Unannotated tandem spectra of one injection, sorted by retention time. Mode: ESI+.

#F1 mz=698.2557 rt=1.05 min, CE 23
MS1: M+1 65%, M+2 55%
78.9485 -> 48
106.8447 -> 44
144.1262 -> 47
156.8214 -> 45
221.0851 -> 100
239.0948 -> 69
261.2988 -> 44
295.1035 -> 89
369.1236 -> 84

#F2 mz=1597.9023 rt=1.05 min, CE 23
150.3561 -> 86
160.8517 -> 73
191.7737 -> 81
266.5211 -> 87
420.2771 -> 83
462.9885 -> 86
548.5036 -> 82
615.3483 -> 82
719.1713 -> 81
1075.9990 -> 93
1173.1836 -> 100

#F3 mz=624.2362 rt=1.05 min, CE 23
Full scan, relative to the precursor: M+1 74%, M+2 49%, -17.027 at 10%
76.0449 -> 99
208.0329 -> 97
219.5685 -> 98
233.2773 -> 100
249.3435 -> 99
325.6074 -> 99

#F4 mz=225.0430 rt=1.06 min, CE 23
185.9517 -> 25
202.0889 -> 50
225.0431 -> 100

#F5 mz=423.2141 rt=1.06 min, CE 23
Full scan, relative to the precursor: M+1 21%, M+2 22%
88.9781 -> 13
89.1057 -> 9
89.8762 -> 8
107.9093 -> 8
134.9651 -> 7
202.0659 -> 15
236.7535 -> 9
280.8203 -> 9
327.8886 -> 8
357.2116 -> 9
360.9939 -> 9
411.0641 -> 9
411.6763 -> 10
423.2138 -> 100

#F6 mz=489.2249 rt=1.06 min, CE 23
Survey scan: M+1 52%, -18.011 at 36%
70.0208 -> 77
131.8572 -> 100
134.1303 -> 87
164.1410 -> 83
366.2939 -> 85
441.1013 -> 88

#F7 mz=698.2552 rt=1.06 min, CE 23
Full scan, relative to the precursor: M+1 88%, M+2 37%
123.9612 -> 48
158.1680 -> 53
202.0889 -> 100
246.0638 -> 56
332.1752 -> 51

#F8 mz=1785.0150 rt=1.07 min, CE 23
177.5276 -> 64
182.4860 -> 54
202.0888 -> 100
248.1817 -> 60
334.6531 -> 55
660.5190 -> 60
859.0146 -> 58
882.3721 -> 62

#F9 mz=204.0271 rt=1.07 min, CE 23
154.1719 -> 13
204.0269 -> 100

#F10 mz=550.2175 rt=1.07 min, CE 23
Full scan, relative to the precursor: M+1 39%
66.2934 -> 85
66.7402 -> 80
82.9271 -> 80
96.7415 -> 91
175.9159 -> 100
496.1484 -> 95

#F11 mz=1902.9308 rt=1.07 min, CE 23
159.6186 -> 66
188.0173 -> 55
192.2343 -> 63
199.7572 -> 61
202.0889 -> 100
253.9805 -> 58
270.8758 -> 61
554.4517 -> 60
653.5045 -> 66
883.9779 -> 60

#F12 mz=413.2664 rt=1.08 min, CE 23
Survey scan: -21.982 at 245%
78.8727 -> 16
138.9086 -> 21
348.7836 -> 18
413.2673 -> 100

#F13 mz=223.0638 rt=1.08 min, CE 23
50.0725 -> 14
75.0244 -> 13
106.1234 -> 13
126.9067 -> 12
179.8910 -> 12
202.0656 -> 23
203.9440 -> 11
223.0636 -> 100

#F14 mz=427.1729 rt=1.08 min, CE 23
72.9894 -> 13
112.8790 -> 13
234.8534 -> 13
427.1725 -> 100

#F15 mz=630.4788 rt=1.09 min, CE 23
94.0778 -> 56
134.9737 -> 43
181.2022 -> 49
202.0889 -> 100
301.8061 -> 54
347.2971 -> 52
494.2839 -> 51
591.4203 -> 55
609.5416 -> 56
624.8899 -> 52

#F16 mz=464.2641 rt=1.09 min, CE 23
65.0663 -> 89
72.8899 -> 89
80.8740 -> 100
122.0722 -> 89
130.0701 -> 82

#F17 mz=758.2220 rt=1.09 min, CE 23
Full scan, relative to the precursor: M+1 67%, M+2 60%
149.0451 -> 7
167.0557 -> 15
221.0845 -> 16
225.0433 -> 6
239.0951 -> 24
281.0504 -> 26
295.1035 -> 10
299.0615 -> 100
299.0817 -> 7
341.0180 -> 9
355.0701 -> 39
359.0291 -> 44
369.1218 -> 5
415.0369 -> 44
429.0882 -> 66
503.1071 -> 54
530.9392 -> 5
758.2201 -> 13

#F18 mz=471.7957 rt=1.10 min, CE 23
88.9420 -> 83
103.0055 -> 84
128.9290 -> 86
148.9059 -> 91
204.2224 -> 100
215.0925 -> 86
434.3696 -> 95

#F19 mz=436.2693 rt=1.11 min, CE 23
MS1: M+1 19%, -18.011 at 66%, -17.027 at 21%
57.7029 -> 78
88.0820 -> 80
91.3689 -> 70
107.4876 -> 80
107.6615 -> 81
160.9290 -> 82
166.5682 -> 100
179.6796 -> 78
188.7766 -> 77

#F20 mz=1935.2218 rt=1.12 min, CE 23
161.5976 -> 83
193.7581 -> 81
207.0332 -> 92
228.7411 -> 77
521.2088 -> 90
891.2617 -> 94
1019.2722 -> 97
1161.0895 -> 100

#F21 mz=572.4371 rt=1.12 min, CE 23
96.8816 -> 91
211.8566 -> 86
218.0509 -> 88
224.9256 -> 93
317.1954 -> 100
445.4750 -> 90

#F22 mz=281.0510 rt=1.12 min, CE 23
100.0819 -> 38
131.8478 -> 38
281.0517 -> 100

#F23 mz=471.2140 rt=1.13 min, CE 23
73.9705 -> 17
97.8768 -> 17
107.8723 -> 19
109.8915 -> 20
169.8054 -> 20
216.7579 -> 19
450.0825 -> 20
471.2138 -> 100

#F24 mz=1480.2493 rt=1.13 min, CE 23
154.9424 -> 47
202.0887 -> 100
375.2466 -> 57
544.1198 -> 48
673.9853 -> 71
737.8292 -> 53
957.8144 -> 65

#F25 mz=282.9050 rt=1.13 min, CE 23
112.0743 -> 55
147.1620 -> 64
202.0889 -> 100

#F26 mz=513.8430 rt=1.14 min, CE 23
55.3858 -> 78
58.1702 -> 87
73.8728 -> 87
75.6771 -> 77
98.7696 -> 100
142.5643 -> 83
151.0844 -> 92
166.6875 -> 83
218.7228 -> 89
226.6492 -> 83
243.6174 -> 90
278.1526 -> 89
479.6731 -> 88

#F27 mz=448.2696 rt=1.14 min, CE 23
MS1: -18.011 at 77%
58.2005 -> 76
78.3600 -> 71
95.2598 -> 67
95.2643 -> 66
99.8516 -> 65
104.5136 -> 62
196.1749 -> 100
218.6721 -> 66
421.6001 -> 80

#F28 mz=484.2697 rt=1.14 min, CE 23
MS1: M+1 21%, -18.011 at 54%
71.0931 -> 40
240.7288 -> 48
369.0053 -> 45
484.2751 -> 100

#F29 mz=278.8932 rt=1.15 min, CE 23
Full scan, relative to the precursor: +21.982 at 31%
105.9926 -> 59
202.0656 -> 100
208.9273 -> 51
213.9961 -> 66

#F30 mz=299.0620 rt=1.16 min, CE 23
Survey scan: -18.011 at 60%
79.9475 -> 72
225.1273 -> 100
231.7322 -> 71

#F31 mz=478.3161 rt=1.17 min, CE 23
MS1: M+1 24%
74.8970 -> 76
105.9198 -> 78
169.9783 -> 94
200.0899 -> 84
245.2262 -> 96
405.3890 -> 82
416.9572 -> 100

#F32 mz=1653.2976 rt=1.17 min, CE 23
161.5005 -> 83
175.9628 -> 78
214.3069 -> 75
274.2941 -> 73
401.6029 -> 82
487.5679 -> 81
528.6547 -> 82
968.0563 -> 100
1420.0591 -> 90

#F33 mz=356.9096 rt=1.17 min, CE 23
59.0094 -> 100
77.0377 -> 88
82.9254 -> 86
84.0210 -> 76
102.9849 -> 97
161.1841 -> 91
221.1081 -> 85
282.9467 -> 97

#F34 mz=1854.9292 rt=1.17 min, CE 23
191.4172 -> 70
201.6737 -> 90
202.2768 -> 87
222.0250 -> 78
387.8299 -> 85
477.2724 -> 94
659.0234 -> 90
659.1059 -> 79
729.9188 -> 100
1170.0959 -> 80
1419.8340 -> 86
1433.6106 -> 97

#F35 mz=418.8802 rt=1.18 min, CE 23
67.5708 -> 95
84.5054 -> 98
182.4854 -> 100
185.8772 -> 97
378.7941 -> 100

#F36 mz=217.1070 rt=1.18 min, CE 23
66.0475 -> 15
101.0523 -> 15
148.9757 -> 14
155.0704 -> 24
202.0656 -> 25
217.1066 -> 100

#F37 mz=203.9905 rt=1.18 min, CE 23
52.9535 -> 14
199.9021 -> 15
203.9902 -> 100

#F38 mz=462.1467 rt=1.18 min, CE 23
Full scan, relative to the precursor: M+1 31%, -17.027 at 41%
74.0971 -> 86
89.9033 -> 99
145.9268 -> 100
146.8640 -> 94
311.3332 -> 86
338.8043 -> 84

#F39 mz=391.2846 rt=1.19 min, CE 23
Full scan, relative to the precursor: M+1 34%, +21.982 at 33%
51.9513 -> 96
65.0360 -> 100
87.8863 -> 86
120.8388 -> 86
131.0346 -> 84
242.0048 -> 95

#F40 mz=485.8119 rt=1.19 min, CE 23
59.4402 -> 73
81.4437 -> 82
89.8416 -> 81
109.4763 -> 100
138.9952 -> 81
174.3643 -> 83
180.4795 -> 75
253.7293 -> 94
372.6045 -> 90
432.8320 -> 83

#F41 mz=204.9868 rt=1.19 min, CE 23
50.9201 -> 11
59.0822 -> 12
79.0812 -> 11
79.1096 -> 11
88.9782 -> 18
120.8444 -> 11
204.9870 -> 100

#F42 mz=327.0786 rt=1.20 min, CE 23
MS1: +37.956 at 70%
56.9318 -> 43
80.8817 -> 38
118.9086 -> 36
202.0656 -> 77
304.9943 -> 42
327.0778 -> 100

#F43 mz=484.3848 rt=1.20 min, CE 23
90.9233 -> 82
101.9060 -> 96
224.0946 -> 88
258.1446 -> 88
266.9183 -> 100
270.7289 -> 82
285.0997 -> 90
374.3327 -> 88
442.0090 -> 93
468.2025 -> 89

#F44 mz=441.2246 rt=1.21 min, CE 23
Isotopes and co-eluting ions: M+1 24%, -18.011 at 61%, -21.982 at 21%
50.1448 -> 5
72.6826 -> 4
75.4717 -> 4
82.4182 -> 5
90.7868 -> 5
96.1942 -> 4
101.3430 -> 4
104.4334 -> 5
110.3969 -> 4
112.7602 -> 4
203.2133 -> 4
257.6397 -> 4
262.4404 -> 4
441.2243 -> 100

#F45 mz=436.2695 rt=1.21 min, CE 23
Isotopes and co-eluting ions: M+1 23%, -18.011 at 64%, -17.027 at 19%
74.2622 -> 92
86.0105 -> 90
86.8543 -> 92
97.7197 -> 84
130.3299 -> 84
147.6499 -> 93
157.2729 -> 99
158.9122 -> 81
175.0822 -> 87
269.6361 -> 100

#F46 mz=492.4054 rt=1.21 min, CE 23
68.9611 -> 70
74.9184 -> 75
153.8143 -> 78
160.9055 -> 100
170.9375 -> 66
392.3078 -> 78
468.5376 -> 80
484.7183 -> 79

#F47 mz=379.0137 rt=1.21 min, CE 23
55.7317 -> 88
89.5803 -> 89
121.6088 -> 89
181.1092 -> 100
195.9491 -> 96
226.3958 -> 83
261.4691 -> 91
294.5360 -> 90

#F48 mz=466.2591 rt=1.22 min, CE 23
60.7336 -> 98
74.7320 -> 83
78.9977 -> 85
90.5231 -> 97
94.2890 -> 92
166.3479 -> 95
230.4433 -> 85
259.4530 -> 99
311.9961 -> 100
348.9555 -> 90

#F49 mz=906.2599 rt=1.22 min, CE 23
107.9668 -> 47
136.8524 -> 40
153.8976 -> 45
162.1617 -> 37
277.9960 -> 39
355.0704 -> 100
359.0286 -> 79
401.9107 -> 48
429.0868 -> 56
691.7281 -> 40
712.5773 -> 47

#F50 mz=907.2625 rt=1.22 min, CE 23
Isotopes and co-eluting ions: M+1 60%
122.0269 -> 51
198.1818 -> 46
270.9166 -> 75
326.9665 -> 53
341.9893 -> 56
355.0677 -> 73
359.0290 -> 72
368.7320 -> 63
429.0895 -> 100
430.0909 -> 66
503.6696 -> 63
833.8049 -> 59

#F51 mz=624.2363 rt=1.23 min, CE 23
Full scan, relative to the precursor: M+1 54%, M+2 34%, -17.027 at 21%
79.9500 -> 100
369.1262 -> 86
378.7881 -> 81
494.2347 -> 96

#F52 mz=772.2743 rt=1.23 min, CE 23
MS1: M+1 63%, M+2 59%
80.9481 -> 78
88.9781 -> 100
185.8508 -> 83
194.1280 -> 73
374.8802 -> 90
525.8806 -> 90
682.4742 -> 81
740.5434 -> 83
766.9529 -> 95

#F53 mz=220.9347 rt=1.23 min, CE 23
75.0310 -> 25
90.9766 -> 100
194.9685 -> 19

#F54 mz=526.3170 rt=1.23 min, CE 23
69.8823 -> 80
88.9782 -> 100
90.9617 -> 71
117.8553 -> 71
136.8828 -> 69

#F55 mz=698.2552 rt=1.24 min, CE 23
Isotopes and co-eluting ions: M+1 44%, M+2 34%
88.9783 -> 35
176.1343 -> 28
186.8313 -> 29
221.0846 -> 51
239.0949 -> 64
295.1030 -> 100
299.0616 -> 37
320.8181 -> 33
341.9678 -> 31
369.1207 -> 48
430.3613 -> 27

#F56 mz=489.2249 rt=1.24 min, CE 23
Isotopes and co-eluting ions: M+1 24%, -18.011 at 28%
73.0471 -> 8
168.1698 -> 8
294.1149 -> 8
400.2075 -> 10
400.9846 -> 11
489.2256 -> 100

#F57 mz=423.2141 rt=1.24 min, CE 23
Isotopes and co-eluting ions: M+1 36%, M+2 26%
78.0589 -> 7
172.1874 -> 8
382.7495 -> 8
423.2139 -> 100

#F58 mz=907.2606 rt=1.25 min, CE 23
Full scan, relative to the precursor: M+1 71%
371.0018 -> 100
469.6633 -> 85
618.1120 -> 96
869.9650 -> 87

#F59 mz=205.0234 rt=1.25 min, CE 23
84.0126 -> 8
88.9782 -> 11
205.0230 -> 100

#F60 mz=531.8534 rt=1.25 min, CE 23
167.2003 -> 100
252.2881 -> 74
292.9367 -> 76
393.8941 -> 75
461.2790 -> 81
492.4669 -> 83
497.7849 -> 73

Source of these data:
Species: Homo sapiens
Acquired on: Thermo Orbitrap Exploris 240
Study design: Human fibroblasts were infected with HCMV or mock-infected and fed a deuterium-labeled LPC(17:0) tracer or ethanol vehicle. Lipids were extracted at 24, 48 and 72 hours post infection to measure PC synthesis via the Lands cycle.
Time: 24 hours post infection
Strain: HFF-hTERT fibroblasts
Material: cultured fibroblast cells
Treatment: mock infection
Run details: infection status: Uninfected
Title: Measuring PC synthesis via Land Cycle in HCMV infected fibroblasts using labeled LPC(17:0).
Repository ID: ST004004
